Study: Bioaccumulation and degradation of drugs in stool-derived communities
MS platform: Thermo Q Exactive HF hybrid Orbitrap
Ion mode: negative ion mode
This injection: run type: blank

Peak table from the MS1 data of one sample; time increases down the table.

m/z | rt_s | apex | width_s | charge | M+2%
121.0099 | 89 | 3.6e4 | 26 | - | -
609.5579 | 89 | 3.2e4 | 10 | - | -
395.0148 | 89 | 3.0e4 | 2 | - | -
339.2001 | 89 | 1.2e5 | 20 | - | -
297.1531 | 89 | 8.9e4 | 10 | - | -
317.0430 | 89 | 4.9e4 | 27 | - | -
124.9542 | 89 | 4.1e4 | 7 | - | -
265.0306 | 89 | 5.3e4 | 17 | - | -
145.0864 | 89 | 4.9e4 | 22 | - | -
231.0072 | 89 | 3.9e4 | 24 | - | -
415.0409 | 89 | 3.4e4 | 10 | - | -
212.9105 | 89 | 3.4e4 | 8 | - | -
245.0236 | 89 | 3.3e4 | 7 | - | -
242.9897 | 89 | 3.3e4 | 13 | - | -
407.0167 | 89 | 3.3e4 | 3 | - | -
169.0864 | 89 | 2.2e4 | 2 | - | -
209.0038 | 89 | 2.2e5 | 71 | - | -
297.0368 | 89 | 4.7e4 | 22 | - | -
315.0092 | 89 | 4.0e4 | 47 | - | -
267.0262 | 89 | 3.7e4 | 7 | - | -
311.1689 | 90 | 2.4e5 | 29 | 1 | -
315.0276 | 90 | 9.5e4 | 35 | - | -
137.0237 | 90 | 8.4e4 | 9 | - | -
221.0240 | 90 | 7.5e4 | 8 | - | -
285.0170 | 90 | 5.6e4 | 42 | - | -
301.0482 | 90 | 5.3e4 | 38 | - | -
286.9962 | 90 | 5.3e4 | 48 | - | -
217.0127 | 90 | 5.1e4 | 38 | - | -
311.0153 | 90 | 4.9e4 | 17 | - | -
269.0420 | 90 | 4.7e4 | 51 | - | -
433.0313 | 90 | 4.5e4 | 29 | - | -
451.0225 | 90 | 4.3e4 | 9 | - | -
377.0244 | 90 | 4.1e4 | 22 | - | -
325.0308 | 90 | 4.0e4 | 17 | - | -
329.0432 | 90 | 3.6e4 | 3 | - | -
433.0124 | 90 | 3.5e4 | 7 | - | -
180.9725 | 90 | 1.0e5 | 71 | - | -
106.0402 | 90 | 4.2e4 | 38 | - | -
225.0155 | 90 | 3.5e4 | 3 | - | -
164.9964 | 90 | 3.3e4 | 15 | - | -
409.0502 | 90 | 3.3e4 | 17 | - | -
298.9429 | 90 | 3.0e4 | 3 | - | -
109.0099 | 90 | 5.2e4 | 24 | - | -
320.9990 | 90 | 3.7e4 | 3 | - | -
114.0552 | 90 | 3.5e4 | 5 | - | -
143.0343 | 90 | 3.3e4 | 7 | - | -
135.0056 | 91 | 6.3e4 | 27 | - | -
303.0077 | 91 | 5.4e4 | 50 | - | -
413.0253 | 91 | 5.4e4 | 35 | - | -
401.0251 | 91 | 4.2e4 | 36 | - | -
187.0383 | 91 | 4.1e4 | 10 | - | -
192.9925 | 91 | 4.0e4 | 14 | - | -
393.0189 | 91 | 3.4e4 | 17 | - | -
69.0053 | 91 | 3.4e4 | 11 | - | -
201.0178 | 91 | 3.4e4 | 8 | - | -
206.0069 | 91 | 3.3e4 | 5 | - | -
191.0133 | 91 | 1.4e5 | 42 | - | -
319.2314 | 91 | 1.1e5 | 9 | - | -
219.0085 | 91 | 7.9e4 | 6 | - | -
317.0233 | 91 | 5.0e4 | 51 | - | -
361.0121 | 91 | 4.6e4 | 41 | - | -
183.0070 | 91 | 4.5e4 | 15 | - | -
296.9990 | 91 | 4.3e4 | 13 | - | -
289.0292 | 91 | 4.3e4 | 4 | - | -
185.0025 | 91 | 4.2e4 | 19 | - | -
385.0122 | 91 | 4.0e4 | 8 | - | -
437.0242 | 91 | 3.7e4 | 8 | - | -
375.0278 | 91 | 3.3e4 | 32 | - | -
94.0290 | 91 | 3.3e4 | 4 | - | -
429.0195 | 91 | 3.2e4 | 4 | - | -
359.0167 | 91 | 3.1e4 | 2 | - | -
242.1762 | 91 | 2.9e4 | 3 | - | -
469.0307 | 91 | 2.6e4 | 6 | - | -
343.0031 | 91 | 2.2e4 | 2 | - | -
253.0305 | 92 | 5.4e4 | 45 | - | -
306.2192 | 92 | 5.1e4 | 8 | - | -
351.0452 | 92 | 4.8e4 | 26 | - | -
383.0347 | 92 | 3.9e4 | 14 | - | -
463.0226 | 92 | 3.7e4 | 15 | - | -
196.0224 | 92 | 3.6e4 | 11 | - | -
253.0750 | 92 | 3.5e4 | 9 | - | -
479.0347 | 92 | 2.6e4 | 3 | - | -
200.0926 | 92 | 2.5e4 | 4 | - | -
235.9085 | 92 | 2.4e4 | 3 | - | -
351.0283 | 92 | 5.0e4 | 19 | - | -
115.0029 | 92 | 4.7e4 | 19 | - | -
316.8746 | 92 | 3.3e4 | 7 | - | -
417.0190 | 92 | 3.2e4 | 12 | - | -
122.9748 | 92 | 3.1e4 | 3 | - | -
305.0054 | 92 | 5.5e4 | 32 | - | -
249.0191 | 92 | 5.5e4 | 24 | - | -
367.0035 | 92 | 5.3e4 | 49 | - | -
119.9462 | 92 | 4.2e4 | 8 | - | -
272.9997 | 92 | 4.0e4 | 8 | - | -
345.0179 | 92 | 4.0e4 | 18 | - | -
356.9997 | 92 | 3.9e4 | 48 | - | -
199.0019 | 92 | 3.5e4 | 6 | - | -
375.0106 | 92 | 3.1e4 | 3 | - | -
449.0435 | 92 | 3.0e4 | 19 | - | -
187.1084 | 92 | 3.0e4 | 3 | - | -
217.0292 | 92 | 2.6e4 | 3 | - | -
223.0196 | 92 | 1.8e5 | 62 | - | -
397.0306 | 92 | 5.4e4 | 32 | - | -
189.0175 | 92 | 5.2e4 | 41 | - | -
345.0377 | 92 | 4.2e4 | 23 | - | -
431.0158 | 92 | 4.1e4 | 39 | - | -
136.0397 | 92 | 3.7e4 | 33 | - | -
219.0448 | 92 | 3.6e4 | 3 | - | -
126.0189 | 92 | 3.4e4 | 5 | - | -
168.9913 | 92 | 3.2e4 | 5 | - | -
409.0137 | 92 | 3.0e4 | 4 | - | -
166.9956 | 92 | 2.7e4 | 4 | - | -
449.0251 | 92 | 2.5e4 | 3 | - | -
305.2158 | 93 | 2.4e5 | 8 | - | -
401.0420 | 93 | 5.6e4 | 18 | - | -
155.0119 | 93 | 5.4e4 | 46 | - | -
319.0211 | 93 | 5.2e4 | 38 | - | -
182.0065 | 93 | 4.6e4 | 7 | - | -
127.0506 | 93 | 4.5e4 | 7 | - | -
397.0135 | 93 | 4.4e4 | 19 | - | -
355.0037 | 93 | 4.1e4 | 7 | - | -
145.0075 | 93 | 4.1e4 | 43 | - | -
164.0348 | 93 | 3.8e4 | 8 | - | -
293.0060 | 93 | 3.7e4 | 13 | - | -
329.0257 | 93 | 3.6e4 | 9 | - | -
357.0374 | 93 | 3.3e4 | 3 | - | -
467.0345 | 93 | 3.2e4 | 13 | - | -
167.0155 | 93 | 3.1e4 | 8 | - | -
153.0161 | 93 | 3.0e4 | 9 | - | -
199.0224 | 93 | 2.1e4 | 1 | - | -
112.9892 | 93 | 8.4e4 | 9 | - | -
204.9927 | 93 | 7.3e4 | 15 | - | -
173.0814 | 93 | 5.7e4 | 35 | - | -
369.0191 | 93 | 5.4e4 | 37 | - | -
164.0159 | 93 | 5.0e4 | 30 | - | -
447.0471 | 93 | 3.9e4 | 5 | - | -
255.0076 | 93 | 3.5e4 | 2 | - | -
162.9981 | 93 | 3.5e4 | 8 | - | -
465.0380 | 93 | 2.9e4 | 2 | - | -
125.0048 | 93 | 2.8e4 | 3 | - | -
233.0242 | 94 | 4.0e4 | 11 | - | -
411.0463 | 94 | 3.2e4 | 13 | - | -
278.1878 | 94 | 6.0e4 | 8 | - | -
109.0399 | 94 | 5.0e4 | 56 | - | -
445.0317 | 94 | 4.9e4 | 41 | - | -
120.9899 | 94 | 3.7e4 | 26 | - | -
295.0411 | 94 | 3.4e4 | 8 | - | -
121.0099 | 94 | 2.9e4 | 2 | - | -
250.8842 | 94 | 2.8e4 | 2 | - | -
130.9567 | 94 | 2.7e4 | 3 | - | -
77.0035 | 94 | 2.6e4 | 3 | - | -
251.0593 | 94 | 3.4e4 | 6 | - | -
100.9526 | 94 | 3.1e4 | 2 | - | -
459.0474 | 94 | 2.6e4 | 6 | - | -
247.0198 | 95 | 4.1e4 | 5 | - | -
173.1178 | 95 | 2.6e4 | 2 | - | -
153.0299 | 96 | 4.4e4 | 54 | - | -
425.0253 | 96 | 3.9e4 | 8 | - | -
106.0403 | 96 | 3.7e4 | 2 | - | -
267.8744 | 96 | 3.5e4 | 16 | - | -
140.9962 | 96 | 3.5e4 | 15 | - | -
333.0008 | 96 | 3.3e4 | 14 | - | -
339.0267 | 96 | 3.1e4 | 5 | - | -
94.0290 | 96 | 2.9e4 | 6 | - | -
349.0496 | 96 | 2.8e4 | 3 | - | -
304.9867 | 96 | 2.1e4 | 3 | - | -
192.9325 | 96 | 4.2e4 | 32 | - | -
120.0559 | 96 | 2.5e4 | 3 | - | -
395.0154 | 96 | 4.5e4 | 11 | - | -
325.0116 | 96 | 3.7e4 | 7 | - | -
118.0403 | 96 | 2.7e4 | 7 | - | -
113.0076 | 97 | 2.2e5 | 2 | - | -
91.0194 | 97 | 7.5e4 | 13 | - | -
461.0265 | 97 | 3.4e4 | 4 | - | -
423.0292 | 97 | 3.3e4 | 7 | - | -
187.0021 | 97 | 3.3e4 | 15 | - | -
175.0607 | 97 | 4.7e4 | 5 | - | -
307.8561 | 97 | 3.2e4 | 24 | - | -
401.0061 | 97 | 3.8e4 | 19 | - | -
338.8594 | 97 | 3.5e4 | 4 | - | -
192.0227 | 97 | 3.4e4 | 34 | - | -
155.8735 | 97 | 3.1e4 | 8 | - | -
359.0334 | 97 | 2.9e4 | 6 | - | -
389.0062 | 97 | 2.8e4 | 5 | - | -
449.0253 | 97 | 2.6e4 | 2 | - | -
199.0221 | 97 | 2.4e4 | 2 | - | -
209.0850 | 98 | 4.4e4 | 6 | - | -
283.0016 | 98 | 4.2e4 | 40 | - | -
398.7946 | 98 | 2.5e4 | 3 | - | -
265.8774 | 98 | 1.0e5 | 32 | - | -
112.9923 | 98 | 4.0e4 | 3 | - | -
411.0292 | 98 | 3.9e4 | 13 | - | -
100.9526 | 98 | 3.6e4 | 19 | - | -
495.0285 | 98 | 2.8e4 | 4 | - | -
185.0065 | 98 | 2.8e4 | 16 | - | -
391.0226 | 98 | 2.6e4 | 5 | - | -
119.0162 | 98 | 2.6e4 | 2 | - | -
389.0260 | 98 | 2.5e4 | 1 | - | -
124.9542 | 98 | 3.8e4 | 5 | - | -
200.9496 | 98 | 3.6e4 | 23 | - | -
277.0302 | 98 | 2.5e4 | 3 | - | -
515.0352 | 98 | 2.2e4 | 2 | - | -
181.0114 | 98 | 4.2e4 | 4 | - | -
329.0060 | 98 | 3.9e4 | 9 | - | -
185.0815 | 98 | 3.4e4 | 11 | - | -
246.9554 | 98 | 2.4e4 | 2 | - | -
232.9250 | 98 | 2.1e4 | 2 | - | -
189.0401 | 99 | 6.8e4 | 10 | - | -
252.9805 | 99 | 6.4e4 | 20 | - | -
297.0181 | 99 | 3.2e4 | 5 | - | -
137.0237 | 99 | 7.8e4 | 10 | - | -
142.9954 | 99 | 5.4e4 | 33 | - | -
275.9061 | 99 | 5.3e4 | 28 | - | -
377.0241 | 99 | 3.2e4 | 6 | - | -
427.0222 | 99 | 3.1e4 | 4 | - | -
162.0165 | 99 | 2.9e4 | 5 | - | -
214.8797 | 99 | 2.3e5 | 17 | - | -
190.9319 | 99 | 5.5e4 | 5 | - | -
92.0245 | 99 | 3.8e4 | 56 | - | -
357.0188 | 99 | 3.8e4 | 11 | - | -
143.0707 | 99 | 3.7e4 | 7 | - | -
106.0402 | 99 | 3.6e4 | 7 | - | -
267.0261 | 99 | 3.2e4 | 4 | - | -
168.8865 | 99 | 3.0e4 | 7 | - | -
341.0258 | 99 | 2.6e4 | 3 | - | -
174.9637 | 99 | 2.5e4 | 3 | - | -
169.0864 | 99 | 2.3e4 | 4 | - | -
399.0274 | 100 | 3.5e4 | 3 | - | -
98.9060 | 100 | 3.0e4 | 4 | - | -
153.8993 | 100 | 2.9e4 | 2 | - | -
194.0819 | 100 | 2.8e4 | 3 | - | -
349.0305 | 100 | 2.8e4 | 4 | - | -
201.0177 | 100 | 2.5e4 | 2 | - | -
207.9183 | 100 | 2.4e5 | 42 | - | -
191.9279 | 100 | 5.7e4 | 19 | - | -
261.0181 | 100 | 3.2e4 | 5 | - | -
345.0183 | 100 | 2.8e4 | 4 | - | -
131.0455 | 100 | 3.1e4 | 4 | - | -
232.8786 | 100 | 2.7e4 | 3 | - | -
165.0663 | 100 | 2.3e4 | 3 | - | -
123.0192 | 100 | 2.2e4 | 2 | - | -
465.0191 | 100 | 2.2e4 | 4 | - | -
105.0184 | 100 | 2.1e4 | 5 | - | -
128.0092 | 101 | 4.5e4 | 7 | - | -
429.0200 | 101 | 3.8e4 | 6 | - | -
292.8963 | 101 | 3.3e4 | 11 | - | -
333.0375 | 101 | 3.1e4 | 3 | - | -
166.9956 | 101 | 2.7e4 | 3 | - | -
135.0305 | 101 | 2.6e4 | 3 | - | -
242.9896 | 101 | 2.6e4 | 4 | - | -
206.9884 | 101 | 2.5e4 | 4 | - | -
320.9998 | 101 | 2.5e4 | 3 | - | -
327.0103 | 101 | 2.2e4 | 2 | - | -
112.9633 | 101 | 2.3e5 | 1 | - | -
241.9104 | 101 | 6.1e4 | 12 | - | -
151.0395 | 101 | 3.4e4 | 3 | - | -
108.0447 | 101 | 3.2e4 | 16 | - | -
389.0256 | 101 | 3.2e4 | 3 | - | -
254.9763 | 101 | 3.1e4 | 7 | - | -
312.1724 | 101 | 2.8e4 | 2 | - | -
154.0135 | 101 | 2.7e4 | 2 | - | -
223.9084 | 101 | 2.7e4 | 4 | - | -
497.0254 | 101 | 2.2e4 | 3 | - | -
349.0491 | 101 | 2.2e4 | 3 | - | -
260.9165 | 101 | 3.3e4 | 3 | - | -
148.9421 | 101 | 2.6e4 | 6 | - | -
126.0189 | 101 | 2.2e4 | 5 | - | -
243.0623 | 102 | 2.8e4 | 3 | - | -
357.0557 | 102 | 2.7e4 | 3 | - | -
175.0608 | 102 | 2.6e4 | 3 | - | -
241.8989 | 102 | 4.7e4 | 9 | - | -
224.9085 | 102 | 4.4e4 | 29 | - | -
198.9539 | 102 | 2.9e4 | 18 | - | -
231.0076 | 102 | 2.9e4 | 3 | - | -
385.0129 | 102 | 2.7e4 | 3 | - | -
152.0347 | 102 | 2.5e4 | 2 | - | -
113.0062 | 102 | 2.1e5 | 1 | - | -
142.9782 | 102 | 5.3e4 | 25 | - | -
365.0072 | 102 | 3.7e4 | 16 | - | -
364.8724 | 102 | 3.0e4 | 5 | - | -
69.0053 | 102 | 2.9e4 | 36 | - | -
215.0511 | 102 | 2.4e4 | 1 | - | -
299.0326 | 102 | 2.3e4 | 1 | - | -
163.9282 | 102 | 7.2e4 | 23 | - | -
242.9071 | 102 | 4.8e4 | 41 | - | -
403.8317 | 102 | 3.3e4 | 2 | - | -
296.9991 | 102 | 2.9e4 | 4 | - | -
88.0079 | 102 | 2.9e4 | 6 | - | -
140.0346 | 103 | 3.5e4 | 30 | - | -
437.0241 | 103 | 3.2e4 | 3 | - | -
459.0474 | 103 | 2.8e4 | 3 | - | -
164.9999 | 103 | 2.7e4 | 7 | - | -
113.0081 | 103 | 1.2e5 | 2 | - | -
190.8794 | 103 | 5.6e4 | 17 | - | -
240.9252 | 103 | 5.0e4 | 14 | - | -
212.9157 | 103 | 4.3e4 | 23 | - | -
187.9284 | 103 | 3.1e4 | 11 | - | -
316.8745 | 103 | 3.1e4 | 6 | - | -
375.0279 | 103 | 2.9e4 | 4 | - | -
441.0201 | 103 | 2.2e4 | 4 | - | -
334.8636 | 103 | 4.6e4 | 21 | - | -
124.9542 | 103 | 3.8e4 | 2 | - | -
169.0865 | 103 | 2.6e4 | 3 | - | -
94.9796 | 103 | 5.1e4 | 1 | - | -
359.0166 | 103 | 3.5e4 | 19 | - | -
454.8290 | 103 | 3.5e4 | 9 | - | -
417.0193 | 103 | 3.1e4 | 7 | - | -
393.0184 | 103 | 2.6e4 | 2 | - | -
377.0071 | 103 | 2.5e4 | 4 | - | -
121.0099 | 103 | 2.2e4 | 3 | - | -
109.0098 | 104 | 5.5e4 | 6 | - | -
312.0952 | 104 | 5.2e4 | 4 | - | -
390.8374 | 104 | 3.0e4 | 18 | - | -
449.0436 | 104 | 2.8e4 | 2 | - | -
145.0864 | 104 | 2.8e4 | 4 | - | -
361.0313 | 104 | 2.7e4 | 2 | - | -
482.7893 | 104 | 2.9e4 | 8 | - | -
502.7611 | 104 | 2.8e4 | 5 | - | -
294.8306 | 104 | 2.6e4 | 5 | - | -
130.9567 | 104 | 2.4e4 | 4 | - | -
238.9127 | 104 | 5.4e4 | 18 | - | -
202.9974 | 104 | 4.5e4 | 22 | - | -
61.9968 | 104 | 2.8e4 | 2 | - | -
345.0181 | 104 | 2.6e4 | 6 | - | -
123.0080 | 104 | 3.9e4 | 82 | - | -
105.0164 | 105 | 5.4e4 | 12 | - | -
283.0017 | 105 | 2.9e4 | 5 | - | -
88.0079 | 105 | 2.8e4 | 8 | - | -
252.9940 | 105 | 2.7e4 | 3 | - | -
329.0260 | 105 | 2.6e4 | 4 | - | -
385.0129 | 105 | 2.6e4 | 3 | - | -
298.8792 | 105 | 2.5e4 | 7 | - | -
383.0517 | 105 | 2.4e4 | 4 | - | -
399.0273 | 105 | 2.1e4 | 3 | - | -
134.0136 | 105 | 4.3e4 | 18 | - | -
115.0697 | 105 | 3.6e4 | 2 | - | -
143.0343 | 105 | 2.8e4 | 3 | - | -
98.9549 | 105 | 2.4e4 | 6 | - | -
313.0412 | 105 | 2.2e4 | 2 | - | -
132.0295 | 105 | 4.2e4 | 33 | - | -
243.0065 | 105 | 3.3e4 | 2 | - | -
157.0501 | 105 | 3.3e4 | 13 | - | -
431.0162 | 105 | 3.1e4 | 13 | - | -
140.9961 | 105 | 2.8e4 | 7 | - | -
139.9862 | 105 | 2.7e4 | 3 | - | -
80.9740 | 105 | 2.6e4 | 4 | - | -
188.9840 | 105 | 2.5e4 | 13 | - | -
383.0347 | 105 | 2.3e4 | 2 | - | -
95.9975 | 105 | 2.3e4 | 8 | - | -
299.0325 | 105 | 2.3e4 | 2 | - | -
190.9179 | 105 | 2.3e4 | 2 | - | -
411.0288 | 105 | 2.3e4 | 2 | - | -
340.8357 | 106 | 2.3e5 | 37 | - | -
94.9794 | 106 | 5.0e4 | 2 | - | -
334.9973 | 106 | 3.0e4 | 9 | - | -
399.0099 | 106 | 3.0e4 | 5 | - | -
477.0381 | 106 | 3.0e4 | 8 | - | -
391.0233 | 106 | 2.6e4 | 1 | - | -
409.0136 | 106 | 2.5e4 | 3 | - | -
221.9028 | 106 | 2.4e4 | 3 | - | -
368.9997 | 106 | 2.3e4 | 3 | - | -
186.0767 | 106 | 2.2e4 | 2 | - | -
447.0472 | 106 | 2.2e4 | 2 | - | -
200.0924 | 106 | 2.2e4 | 3 | - | -
190.9755 | 106 | 5.8e4 | 6 | - | -
338.8594 | 106 | 4.6e4 | 25 | - | -
244.9596 | 106 | 2.9e4 | 6 | - | -
199.0020 | 106 | 2.5e4 | 6 | - | -
298.9182 | 106 | 2.9e4 | 6 | - | -
119.0162 | 106 | 2.5e4 | 3 | - | -
409.0310 | 106 | 2.3e4 | 2 | - | -
318.9758 | 107 | 7.9e4 | 7 | - | -
241.0329 | 107 | 4.0e4 | 9 | - | -
137.9905 | 107 | 3.9e4 | 14 | - | -
393.0188 | 107 | 3.0e4 | 2 | - | -
265.0308 | 107 | 2.8e4 | 7 | - | -
185.0815 | 107 | 2.8e4 | 3 | - | -
214.0707 | 107 | 2.5e4 | 2 | - | -
423.0286 | 107 | 2.4e4 | 2 | - | -
148.9421 | 107 | 2.4e4 | 7 | - | -
417.0188 | 107 | 2.1e4 | 2 | - | -
433.0125 | 107 | 2.1e4 | 3 | - | -
109.0099 | 107 | 4.4e4 | 10 | - | -
194.0818 | 107 | 2.5e4 | 8 | - | -
281.0052 | 107 | 2.4e4 | 3 | - | -
265.0108 | 107 | 3.7e4 | 9 | - | -
133.9910 | 107 | 3.3e4 | 6 | - | -
256.9206 | 107 | 3.2e4 | 7 | - | -
126.0189 | 107 | 2.9e4 | 2 | - | -
126.9042 | 107 | 2.8e4 | 7 | - | -
286.9962 | 107 | 2.7e4 | 8 | - | -
155.8735 | 107 | 2.7e4 | 5 | - | -
112.0032 | 107 | 2.6e4 | 14 | - | -
431.0523 | 107 | 2.2e4 | 3 | - | -
309.0199 | 107 | 3.2e4 | 6 | - | -
296.9992 | 107 | 2.9e4 | 4 | - | -
353.0059 | 107 | 2.3e4 | 5 | - | -
166.9956 | 107 | 2.2e4 | 3 | - | -
128.0092 | 108 | 6.6e4 | 3 | - | -
208.9732 | 108 | 2.7e4 | 1 | - | -
